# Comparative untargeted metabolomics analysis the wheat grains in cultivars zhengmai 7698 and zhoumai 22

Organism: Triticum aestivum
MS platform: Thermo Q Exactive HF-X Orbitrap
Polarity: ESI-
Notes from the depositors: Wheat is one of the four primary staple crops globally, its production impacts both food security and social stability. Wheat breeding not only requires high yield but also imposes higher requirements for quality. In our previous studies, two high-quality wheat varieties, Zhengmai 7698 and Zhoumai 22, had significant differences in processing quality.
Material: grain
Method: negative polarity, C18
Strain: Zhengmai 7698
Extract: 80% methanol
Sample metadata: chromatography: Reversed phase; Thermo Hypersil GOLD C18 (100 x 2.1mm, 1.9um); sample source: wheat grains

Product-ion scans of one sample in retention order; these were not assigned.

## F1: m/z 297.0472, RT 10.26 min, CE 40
ion at 75.9098, 6
ion at 81.8952, 6
ion at 92.9279, 8
ion at 132.9812, 13
ion at 149.0087, 31
ion at 158.9633, 6
ion at 160.9781, 22
ion at 183.0139, 6
ion at 214.0424, 100
ion at 228.9910, 11
ion at 248.9979, 7
ion at 256.9881, 17
ion at 264.9874, 7
ion at 276.9919, 13
ion at 297.0481, 51

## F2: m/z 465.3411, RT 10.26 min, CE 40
ion at 113.0117, 4
ion at 180.9034, 5
ion at 200.0024, 5
ion at 213.9995, 10
ion at 214.0398, 27
ion at 214.0725, 8
ion at 301.0015, 11
ion at 316.0934, 6
ion at 337.1884, 10
ion at 385.0150, 6
ion at 397.3323, 79
ion at 465.3406, 100

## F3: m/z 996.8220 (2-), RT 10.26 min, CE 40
ion at 159.3759, 6
ion at 190.0010, 6
ion at 214.3320, 100
ion at 301.0020, 21
ion at 576.4633, 8
ion at 1165.7542, 7

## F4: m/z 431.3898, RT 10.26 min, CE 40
ion at 67.9259, 2
ion at 114.9885, 4
ion at 130.9833, 7
ion at 137.0596, 3
ion at 142.1034, 2
ion at 152.9963, 2
ion at 158.9408, 2
ion at 158.9781, 17
ion at 165.0545, 14
ion at 178.1905, 2
ion at 226.9665, 11
ion at 282.9954, 2
ion at 300.9808, 7
ion at 301.0150, 3
ion at 317.7161, 2
ion at 389.3831, 4
ion at 431.3912, 100

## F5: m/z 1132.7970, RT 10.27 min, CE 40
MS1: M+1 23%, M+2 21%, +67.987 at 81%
ion at 86.1760, 5
ion at 161.6360, 5
ion at 166.6371, 5
ion at 213.7193, 100
ion at 234.4711, 5
ion at 291.2656, 6
ion at 300.9814, 22
ion at 540.5409, 5

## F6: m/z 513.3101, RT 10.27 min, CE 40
ion at 57.0340, 5
ion at 57.0372, 4
ion at 96.9590, 36
ion at 104.9528, 47
ion at 112.9857, 18
ion at 193.9599, 5
ion at 240.9293, 22
ion at 247.7880, 6
ion at 248.9642, 5
ion at 300.9844, 28
ion at 308.9171, 7
ion at 493.7059, 5
ion at 513.3102, 100

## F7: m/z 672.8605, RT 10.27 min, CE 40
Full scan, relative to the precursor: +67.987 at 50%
ion at 79.0702, 21
ion at 136.0038, 20
ion at 300.9941, 100
ion at 330.9294, 23
ion at 368.2176, 20
ion at 525.6727, 21
ion at 532.1265, 22

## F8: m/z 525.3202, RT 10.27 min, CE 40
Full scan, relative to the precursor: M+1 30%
ion at 109.0659, 93
ion at 152.9956, 32
ion at 224.1709, 23
ion at 263.9108, 23
ion at 300.9756, 43
ion at 301.0248, 20
ion at 302.7130, 22
ion at 303.2708, 29
ion at 317.0051, 23
ion at 358.2933, 24
ion at 457.3394, 100
ion at 504.2256, 24

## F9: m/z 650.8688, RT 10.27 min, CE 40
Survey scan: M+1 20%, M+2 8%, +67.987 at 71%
ion at 69.9023, 7
ion at 112.0527, 7
ion at 139.1574, 8
ion at 174.9569, 14
ion at 215.1040, 100
ion at 300.9766, 14
ion at 420.1352, 8

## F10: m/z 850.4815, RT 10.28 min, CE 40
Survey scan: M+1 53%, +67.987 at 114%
ion at 64.0653, 33
ion at 300.9809, 100
ion at 301.0163, 43
ion at 352.2259, 39
ion at 425.0687, 36
ion at 449.0105, 39
ion at 456.3939, 38
ion at 574.8633, 36
ion at 768.3701, 35

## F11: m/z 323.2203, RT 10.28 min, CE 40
ion at 91.8980, 7
ion at 99.9450, 6
ion at 103.0321, 5
ion at 178.9924, 7
ion at 199.0000, 8
ion at 213.7711, 33
ion at 219.0068, 8
ion at 228.7440, 7
ion at 254.0432, 6
ion at 254.9282, 10
ion at 255.2330, 100
ion at 262.9971, 8
ion at 279.2697, 34
ion at 300.9703, 20
ion at 301.0125, 12
ion at 323.2238, 63

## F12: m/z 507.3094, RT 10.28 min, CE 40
ion at 104.9783, 12
ion at 112.9853, 23
ion at 166.9250, 14
ion at 213.7652, 55
ion at 213.8027, 12
ion at 242.9449, 12
ion at 279.2365, 48
ion at 284.9789, 27
ion at 301.0006, 26
ion at 372.6584, 12
ion at 439.3241, 61
ion at 507.3157, 100

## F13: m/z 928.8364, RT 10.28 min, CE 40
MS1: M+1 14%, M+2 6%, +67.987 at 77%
ion at 114.0929, 6
ion at 214.1112, 100
ion at 300.9785, 24
ion at 368.9856, 6

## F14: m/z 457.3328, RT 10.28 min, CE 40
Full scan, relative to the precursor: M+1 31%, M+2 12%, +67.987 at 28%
ion at 54.9290, 4
ion at 61.8940, 4
ion at 107.0496, 5
ion at 109.0649, 58
ion at 300.9771, 21
ion at 303.2689, 22
ion at 342.0982, 4
ion at 413.3483, 9
ion at 415.3314, 7
ion at 431.3559, 6
ion at 457.3346, 100

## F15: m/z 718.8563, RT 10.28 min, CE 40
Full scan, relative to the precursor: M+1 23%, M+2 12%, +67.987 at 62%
ion at 67.0716, 24
ion at 113.9487, 24
ion at 176.8900, 25
ion at 216.2722, 25
ion at 300.9841, 100
ion at 440.9059, 24
ion at 637.3037, 31
ion at 665.3611, 30

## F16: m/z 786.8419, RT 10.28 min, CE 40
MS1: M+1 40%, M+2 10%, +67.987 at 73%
ion at 127.9004, 13
ion at 301.0033, 100
ion at 306.3543, 16
ion at 367.8246, 16
ion at 505.8755, 14
ion at 516.2122, 15
ion at 710.4385, 41

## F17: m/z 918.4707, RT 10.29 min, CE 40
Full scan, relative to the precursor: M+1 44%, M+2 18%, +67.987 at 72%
ion at 71.9705, 27
ion at 182.9088, 26
ion at 230.9455, 27
ion at 242.1653, 27
ion at 242.9378, 27
ion at 255.2082, 30
ion at 255.2356, 44
ion at 300.9684, 74
ion at 301.0120, 100
ion at 445.1439, 29
ion at 578.2192, 30
ion at 710.6074, 52
ion at 710.7327, 29

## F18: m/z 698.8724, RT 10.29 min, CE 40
ion at 59.0130, 12
ion at 76.0073, 10
ion at 232.1348, 15
ion at 300.9902, 100
ion at 312.8003, 10
ion at 440.8867, 12
ion at 508.2901, 11

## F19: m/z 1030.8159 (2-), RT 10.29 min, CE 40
ion at 154.5904, 14
ion at 165.3059, 16
ion at 300.9952, 100
ion at 710.4613, 33
ion at 1339.2605, 21
ion at 1930.2662, 17

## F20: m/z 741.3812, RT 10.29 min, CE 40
ion at 74.9676, 23
ion at 78.9584, 42
ion at 187.0989, 24
ion at 279.2366, 51
ion at 280.2397, 33
ion at 281.2509, 54
ion at 282.2557, 33
ion at 300.9301, 25
ion at 300.9957, 100
ion at 592.3062, 24

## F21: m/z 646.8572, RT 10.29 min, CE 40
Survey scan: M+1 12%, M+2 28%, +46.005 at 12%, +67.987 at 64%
ion at 61.0332, 13
ion at 300.9975, 100
ion at 321.8056, 12
ion at 594.2056, 16

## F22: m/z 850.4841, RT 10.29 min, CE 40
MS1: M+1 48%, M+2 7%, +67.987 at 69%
ion at 92.0685, 14
ion at 151.9305, 15
ion at 216.1026, 41
ion at 216.1287, 100
ion at 300.9858, 46
ion at 423.8503, 15

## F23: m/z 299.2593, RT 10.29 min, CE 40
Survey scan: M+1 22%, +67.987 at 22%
ion at 79.9564, 3
ion at 94.9246, 2
ion at 149.0095, 1
ion at 166.9937, 1
ion at 216.1873, 3
ion at 216.2132, 9
ion at 218.9907, 1
ion at 226.1870, 1
ion at 230.9894, 2
ion at 238.9954, 3
ion at 250.9964, 1
ion at 251.2407, 3
ion at 253.2539, 51
ion at 278.9891, 3
ion at 282.9983, 6
ion at 299.2593, 100

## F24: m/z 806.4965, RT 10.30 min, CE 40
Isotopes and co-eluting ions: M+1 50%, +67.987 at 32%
ion at 65.0440, 25
ion at 83.8717, 23
ion at 96.9147, 26
ion at 145.1444, 23
ion at 164.7935, 27
ion at 279.2368, 61
ion at 300.9658, 40
ion at 301.0080, 100
ion at 369.9376, 28
ion at 536.2186, 29
ion at 710.5237, 50

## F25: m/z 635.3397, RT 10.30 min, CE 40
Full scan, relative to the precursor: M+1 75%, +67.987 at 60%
ion at 112.8398, 35
ion at 112.9850, 37
ion at 227.2251, 32
ion at 255.2352, 57
ion at 262.7880, 38
ion at 300.9982, 100
ion at 375.3917, 40
ion at 406.2829, 34

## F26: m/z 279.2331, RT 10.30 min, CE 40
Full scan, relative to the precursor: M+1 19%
ion at 238.9945, 1
ion at 259.0039, 1
ion at 279.2331, 100

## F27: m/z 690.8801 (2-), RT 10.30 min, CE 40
ion at 98.5537, 14
ion at 114.1306, 14
ion at 131.8357, 13
ion at 135.9394, 13
ion at 140.6807, 14
ion at 159.0425, 15
ion at 217.9220, 100
ion at 231.5949, 17
ion at 300.9866, 27
ion at 461.9011, 14
ion at 477.5651, 16
ion at 570.4146, 17
ion at 1073.7345, 18
ion at 1254.7141, 16

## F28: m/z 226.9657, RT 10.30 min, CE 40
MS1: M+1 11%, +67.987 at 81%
ion at 70.9980, 4
ion at 72.9873, 3
ion at 86.9932, 6
ion at 92.9953, 6
ion at 102.9814, 2
ion at 102.9884, 11
ion at 114.9879, 16
ion at 130.9825, 76
ion at 142.9932, 9
ion at 152.9959, 3
ion at 158.9777, 100
ion at 162.9996, 6
ion at 178.9944, 7
ion at 181.0729, 5
ion at 187.0008, 4
ion at 206.9878, 5

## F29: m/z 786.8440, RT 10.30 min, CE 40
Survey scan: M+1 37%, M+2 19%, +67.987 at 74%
ion at 126.9167, 29
ion at 141.9365, 24
ion at 301.0009, 100
ion at 340.9715, 28

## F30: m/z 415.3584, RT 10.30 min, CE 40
ion at 138.9325, 2
ion at 154.8963, 3
ion at 204.2268, 2
ion at 279.2331, 18
ion at 300.9827, 14
ion at 347.2202, 6
ion at 354.9874, 3
ion at 373.3515, 5
ion at 377.4092, 3
ion at 415.3603, 100
